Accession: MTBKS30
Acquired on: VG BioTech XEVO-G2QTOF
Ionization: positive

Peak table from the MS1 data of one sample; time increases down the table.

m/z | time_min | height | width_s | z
184.983 | 0.69 | 1.7e2 | 6 | -
107.950 | 0.69 | 1.6e2 | 5 | -
258.885 | 0.69 | 1.4e2 | 2 | -
154.964 | 0.69 | 1.3e2 | 3 | -
163.939 | 0.69 | 2.5e2 | 2 | -
232.921 | 0.72 | 1.7e2 | 4 | -
106.002 | 0.72 | 1.6e2 | 2 | -
255.938 | 0.72 | 1.5e2 | 4 | -
160.991 | 0.73 | 1.8e2 | 4 | -
69.982 | 0.75 | 1.6e2 | 3 | -
399.143 | 0.87 | 2.4e2 | 4 | -
131.034 | 0.89 | 1.5e2 | 16 | -
128.952 | 0.90 | 3.2e2 | 6 | -
225.015 | 0.93 | 2.8e2 | 7 | -
233.985 | 0.93 | 2.2e2 | 8 | -
203.052 | 0.93 | 1.9e2 | 9 | -
187.000 | 0.93 | 1.5e2 | 10 | -
204.085 | 0.94 | 2.7e2 | 7 | -
69.034 | 0.94 | 2.4e2 | 7 | -
490.180 | 0.94 | 2.4e2 | 7 | -
97.029 | 0.94 | 2.1e2 | 12 | -
115.037 | 0.94 | 2.1e2 | 11 | -
99.043 | 0.94 | 2.0e2 | 8 | -
134.027 | 0.94 | 1.4e2 | 6 | -
101.022 | 0.94 | 1.2e2 | 6 | -
613.168 | 0.96 | 3.2e2 | 7 | -
130.085 | 0.96 | 2.6e2 | 6 | -
531.059 | 0.96 | 2.0e2 | 4 | -
664.123 | 0.96 | 1.9e2 | 3 | -
335.070 | 0.96 | 1.9e2 | 6 | -
348.062 | 0.96 | 1.7e2 | 7 | -
361.933 | 0.96 | 1.4e2 | 9 | -
543.121 | 0.96 | 1.2e2 | 9 | -
129.051 | 0.98 | 1.4e2 | 8 | -
172.059 | 1.00 | 2.9e2 | 6 | -
219.964 | 1.00 | 2.3e2 | 8 | -
72.081 | 1.00 | 2.2e2 | 4 | -
89.021 | 1.00 | 1.5e2 | 5 | -
189.044 | 1.01 | 2.2e2 | 9 | -
442.961 | 1.01 | 1.5e2 | 4 | -
216.966 | 1.03 | 3.0e2 | 8 | -
277.034 | 1.03 | 2.7e2 | 6 | -
102.057 | 1.03 | 2.1e2 | 5 | -
428.036 | 1.03 | 1.4e2 | 6 | -
175.025 | 1.06 | 2.6e2 | 8 | -
111.080 | 1.06 | 1.8e2 | 5 | -
172.978 | 1.06 | 1.6e2 | 4 | -
307.089 | 1.07 | 2.6e2 | 2 | -
144.981 | 1.07 | 1.3e2 | 9 | -
113.964 | 1.08 | 3.0e2 | 6 | -
278.975 | 1.08 | 2.5e2 | 4 | -
159.945 | 1.08 | 2.4e2 | 6 | -
286.928 | 1.08 | 2.1e2 | 7 | -
189.041 | 1.08 | 2.4e2 | 10 | -
144.126 | 1.08 | 1.3e2 | 5 | -
143.034 | 1.09 | 2.0e2 | 2 | -
206.960 | 1.09 | 1.5e2 | 9 | -
259.961 | 1.09 | 1.4e2 | 2 | -
285.917 | 1.10 | 2.5e2 | 4 | -
229.970 | 1.10 | 2.2e2 | 10 | -
241.928 | 1.10 | 2.1e2 | 8 | -
118.090 | 1.10 | 1.2e2 | 5 | -
89.023 | 1.11 | 2.6e2 | 11 | -
291.017 | 1.11 | 2.3e2 | 3 | -
286.917 | 1.12 | 2.4e2 | 8 | -
177.035 | 1.12 | 2.4e2 | 4 | -
114.970 | 1.12 | 1.5e2 | 4 | -
310.093 | 1.12 | 2.9e2 | 12 | -
203.955 | 1.12 | 2.3e2 | 3 | -
277.033 | 1.13 | 1.9e2 | 2 | -
210.935 | 1.13 | 1.2e2 | 3 | -
335.989 | 1.14 | 1.5e2 | 7 | -
275.979 | 1.14 | 1.2e2 | 6 | -
150.057 | 1.14 | 2.3e2 | 4 | -
189.037 | 1.14 | 1.7e2 | 4 | -
100.038 | 1.14 | 1.4e2 | 7 | -
335.973 | 1.15 | 3.7e2 | 2 | -
102.055 | 1.15 | 1.3e2 | 6 | -
95.012 | 1.16 | 2.9e2 | 6 | -
379.971 | 1.16 | 1.4e2 | 6 | -
262.089 | 1.16 | 1.2e2 | 4 | -
134.044 | 1.16 | 2.0e2 | 3 | -
174.074 | 1.17 | 1.8e2 | 5 | -
72.080 | 1.19 | 2.5e2 | 5 | -
277.028 | 1.19 | 1.3e2 | 4 | -
172.060 | 1.20 | 1.2e2 | 3 | -
201.949 | 1.20 | 1.2e2 | 3 | -
114.972 | 1.21 | 1.1e2 | 3 | -
210.925 | 1.22 | 1.3e2 | 5 | -
344.921 | 1.22 | 1.3e2 | 5 | -
215.012 | 1.22 | 1.2e2 | 5 | -
96.960 | 1.23 | 1.3e2 | 3 | -
130.086 | 1.24 | 3.4e2 | 2 | -
144.102 | 1.24 | 2.1e2 | 4 | -
287.977 | 1.24 | 2.1e2 | 3 | -
245.943 | 1.24 | 1.6e2 | 3 | -
381.069 | 1.24 | 1.2e2 | 2 | -
163.942 | 1.25 | 1.1e2 | 3 | -
264.104 | 1.25 | 1.4e2 | 2 | -
335.982 | 1.25 | 1.3e2 | 3 | -
201.954 | 1.26 | 2.1e2 | 1 | -
205.948 | 1.26 | 2.0e2 | 3 | -
143.957 | 1.26 | 2.1e2 | 3 | -
130.023 | 1.26 | 1.4e2 | 5 | -
263.952 | 1.27 | 3.5e2 | 8 | -
230.985 | 1.27 | 1.6e2 | 3 | -
172.061 | 1.27 | 1.4e2 | 3 | -
223.064 | 1.27 | 1.3e2 | 3 | -
145.966 | 1.27 | 1.3e2 | 4 | -
101.022 | 1.28 | 1.6e2 | 3 | -
277.032 | 1.29 | 1.5e2 | 6 | -
437.975 | 1.29 | 1.5e2 | 2 | -
100.037 | 1.29 | 1.1e2 | 2 | -
348.070 | 1.30 | 1.7e2 | 5 | -
305.968 | 1.30 | 1.5e2 | 7 | -
115.041 | 1.31 | 1.3e2 | 7 | -
524.176 | 1.31 | 1.3e2 | 4 | -
133.031 | 1.34 | 2.6e2 | 6 | -
290.081 | 1.34 | 1.9e2 | 4 | -
340.086 | 1.34 | 1.5e2 | 4 | -
346.043 | 1.34 | 1.4e2 | 4 | -
100.040 | 1.35 | 3.4e2 | 6 | -
578.101 | 1.35 | 2.2e2 | 6 | -
317.013 | 1.35 | 1.5e2 | 5 | -
508.042 | 1.35 | 1.4e2 | 6 | -
180.048 | 1.36 | 1.8e2 | 12 | -
335.933 | 1.37 | 2.2e2 | 4 | -
251.068 | 1.37 | 1.7e2 | 6 | -
102.055 | 1.38 | 2.4e2 | 7 | -
82.026 | 1.38 | 2.3e2 | 3 | -
130.020 | 1.38 | 1.5e2 | 12 | -
382.025 | 1.39 | 2.1e2 | 8 | -
181.049 | 1.39 | 1.8e2 | 7 | -
346.049 | 1.39 | 1.4e2 | 5 | -
245.055 | 1.39 | 1.4e2 | 7 | -
148.057 | 1.39 | 1.3e2 | 4 | -
571.183 | 1.41 | 2.8e2 | 3 | -
111.012 | 1.41 | 2.7e2 | 3 | -
233.983 | 1.41 | 2.4e2 | 7 | -
308.054 | 1.41 | 1.6e2 | 8 | -
147.022 | 1.41 | 1.2e2 | 5 | -
382.015 | 1.43 | 3.4e2 | 3 | -
509.043 | 1.44 | 2.0e2 | 5 | -
159.968 | 1.44 | 1.3e2 | 6 | -
148.060 | 1.47 | 2.1e2 | 8 | -
323.975 | 1.47 | 1.9e2 | 6 | -
140.006 | 1.47 | 1.7e2 | 6 | -
291.952 | 1.48 | 2.2e2 | 5 | -
130.051 | 1.49 | 2.5e2 | 5 | -
140.106 | 1.49 | 2.4e2 | 5 | -
228.124 | 1.49 | 2.1e2 | 6 | -
113.964 | 1.50 | 1.6e2 | 6 | -
242.981 | 1.50 | 1.5e2 | 5 | -
381.082 | 1.50 | 1.3e2 | 6 | -
198.153 | 1.51 | 1.3e2 | 4 | -
175.023 | 1.52 | 2.5e2 | 6 | -
153.127 | 1.52 | 1.4e2 | 5 | -
143.957 | 1.52 | 1.3e2 | 9 | -
201.954 | 1.52 | 2.9e2 | 6 | -
98.984 | 1.52 | 1.3e2 | 6 | -
183.967 | 1.53 | 1.5e2 | 8 | -
291.945 | 1.54 | 2.1e2 | 3 | -
182.080 | 1.54 | 1.8e2 | 6 | -
202.950 | 1.55 | 3.6e2 | 9 | -
246.092 | 1.55 | 2.0e2 | 3 | -
428.025 | 1.55 | 1.7e2 | 3 | -
140.112 | 1.55 | 1.4e2 | 3 | -
184.990 | 1.55 | 1.1e2 | 6 | -
201.955 | 1.56 | 2.5e2 | 3 | -
382.020 | 1.56 | 1.2e2 | 2 | -
123.055 | 1.57 | 1.4e2 | 7 | -
96.961 | 1.57 | 1.4e2 | 3 | -
160.111 | 1.58 | 1.6e2 | 4 | -
130.965 | 1.58 | 3.4e2 | 7 | -
154.966 | 1.58 | 1.4e2 | 3 | -
171.148 | 1.58 | 1.3e2 | 1 | -
84.044 | 1.59 | 2.3e2 | 3 | -
393.977 | 1.59 | 1.3e2 | 4 | -
228.967 | 1.59 | 1.7e2 | 3 | -
116.072 | 1.59 | 1.2e2 | 7 | -
143.960 | 1.63 | 2.2e2 | 3 | -
148.060 | 1.63 | 1.5e2 | 4 | -
135.944 | 1.63 | 1.3e2 | 5 | -
179.045 | 1.63 | 1.2e2 | 1 | -
128.109 | 1.64 | 1.2e2 | 2 | -
159.964 | 1.64 | 1.2e2 | 2 | -
165.059 | 1.65 | 1.2e2 | 4 | -
228.967 | 1.65 | 2.0e2 | 2 | -
144.129 | 1.65 | 1.7e2 | 5 | -
158.117 | 1.66 | 2.0e2 | 2 | -
198.152 | 1.67 | 2.0e2 | 4 | -
130.050 | 1.69 | 3.5e2 | 2 | -
113.964 | 1.69 | 2.5e2 | 8 | -
142.097 | 1.69 | 1.7e2 | 6 | -
186.955 | 1.69 | 1.6e2 | 2 | -
111.005 | 1.69 | 1.4e2 | 2 | -
332.137 | 1.71 | 2.0e2 | 4 | -
143.959 | 1.72 | 1.3e2 | 4 | -
186.951 | 1.72 | 1.9e2 | 2 | -
321.217 | 1.73 | 2.3e2 | 4 | -
